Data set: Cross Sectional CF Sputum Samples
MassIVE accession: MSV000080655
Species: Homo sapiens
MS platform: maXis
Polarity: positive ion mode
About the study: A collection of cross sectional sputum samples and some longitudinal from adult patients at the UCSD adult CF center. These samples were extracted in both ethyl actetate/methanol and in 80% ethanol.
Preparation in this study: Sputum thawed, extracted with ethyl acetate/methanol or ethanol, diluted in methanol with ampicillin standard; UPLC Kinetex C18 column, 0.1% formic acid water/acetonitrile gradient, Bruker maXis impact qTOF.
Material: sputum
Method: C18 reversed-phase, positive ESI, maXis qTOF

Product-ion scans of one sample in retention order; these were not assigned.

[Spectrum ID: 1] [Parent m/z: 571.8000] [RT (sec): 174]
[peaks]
102.997=10;127.046=13;129.088=14;186.872=10;215.127=20
217.107=12;227.093=17;235.022=10;243.125=12;245.072=11
245.105=100;246.107=13;266.104=35;283.121=9;284.177=12
316.147=9;447.756=13;505.284=10;518.308=10;521.268=10
569.273=16;571.795=48
END

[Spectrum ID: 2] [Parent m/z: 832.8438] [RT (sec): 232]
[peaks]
115.071=7;130.033=7;136.059=8;203.895=9;221.922=7
226.114=9;229.145=100;229.180=15;230.144=17;232.161=9
244.121=7;340.149=8;420.174=9;429.241=9;454.187=9
540.130=9;543.897=9;583.314=10;584.315=7;589.291=8
797.331=7;829.379=8
END

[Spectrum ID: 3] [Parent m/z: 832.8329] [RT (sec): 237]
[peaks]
116.053=9;136.060=8;193.084=10;195.112=9;209.091=9
229.111=11;229.145=100;230.145=24;231.159=9;242.155=8
355.152=10;441.172=16;455.156=8;584.308=18;738.673=9
758.318=11;769.288=8;779.431=10;794.888=9;829.512=9
830.531=12;830.944=8
END

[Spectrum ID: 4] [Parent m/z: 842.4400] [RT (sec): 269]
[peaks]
87.080=20;145.081=17;187.095=100;188.101=31;203.095=19
248.132=18;288.152=55;389.214=17;401.234=19;440.245=17
474.263=18;536.278=18;654.139=17;672.346=18;678.825=18
711.248=17;733.070=23;746.408=18;750.694=21;838.921=26
839.954=24;842.450=22
END

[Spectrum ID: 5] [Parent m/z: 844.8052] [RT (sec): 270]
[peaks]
86.077=15;109.986=15;116.058=17;118.074=17;136.066=40
165.090=21;187.097=100;228.125=21;253.132=19;256.811=16
261.146=15;276.130=22;288.149=30;289.149=17;301.134=22
370.709=16;622.869=16;715.230=15;720.310=15;748.843=17
756.691=15;842.458=29
END

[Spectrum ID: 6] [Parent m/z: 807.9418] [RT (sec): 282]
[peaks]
84.025=14;102.038=13;120.064=16;167.207=12;183.143=16
229.144=100;230.155=12;232.151=13;253.129=13;279.128=15
355.178=12;358.188=13;425.771=14;493.207=13;508.251=13
521.272=13;545.265=14;608.437=16;692.855=12;693.986=15
694.934=14;715.293=12
END

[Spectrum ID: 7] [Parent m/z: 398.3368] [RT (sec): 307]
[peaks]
82.935=5;98.077=11;99.084=6;105.049=4;109.050=6
110.055=5;130.886=7;147.104=7;197.116=5;221.954=6
228.999=3;257.073=5;262.246=5;268.783=3;303.038=5
310.979=6;311.025=6;323.199=3;347.228=3;368.286=4
385.341=3;398.337=100
END

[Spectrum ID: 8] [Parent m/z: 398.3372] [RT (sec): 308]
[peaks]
82.052=11;86.078=8;98.085=10;99.084=9;121.072=10
126.111=8;140.051=9;164.922=6;164.996=8;178.110=9
190.123=9;195.139=9;205.097=7;227.087=6;245.019=7
262.945=8;295.151=10;314.178=7;327.199=9;337.105=7
371.398=8;398.336=100
END

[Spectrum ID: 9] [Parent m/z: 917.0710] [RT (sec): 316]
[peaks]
84.061=53;115.073=56;129.087=45;136.060=100;157.087=46
159.064=46;203.121=44;227.033=69;314.178=44;323.131=50
473.203=51;501.265=47;519.082=46;572.112=53;626.262=50
691.986=54;718.843=45;734.453=48;744.405=45;796.726=50
849.776=47;914.733=54
END

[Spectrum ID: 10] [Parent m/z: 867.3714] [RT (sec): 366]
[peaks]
129.092=5;153.089=3;243.001=3;243.122=2;246.128=3
249.149=2;261.140=3;288.070=3;348.189=2;364.314=2
437.190=7;438.201=3;452.239=3;453.165=100;453.225=7
454.166=39;454.237=3;455.163=20;456.170=4;518.272=2
612.815=3;752.422=2
END

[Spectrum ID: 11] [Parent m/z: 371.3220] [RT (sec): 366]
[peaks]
69.011=17;109.081=14;111.098=12;135.101=15;137.100=10
140.056=9;153.045=6;203.764=15;211.207=19;258.954=9
259.239=6;268.255=100;269.264=9;271.266=8;273.300=7
280.255=8;283.081=6;310.038=6;324.326=7
END

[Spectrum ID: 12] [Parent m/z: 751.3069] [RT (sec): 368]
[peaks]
86.075=3;120.066=11;137.057=3;148.053=4;195.070=3
228.068=3;239.108=3;249.094=3;268.187=3;333.112=4
337.095=5;356.220=3;367.138=4;384.277=3;417.087=3
437.189=100;438.197=19;438.287=3;439.198=5;446.200=4
497.268=3;518.217=3
END
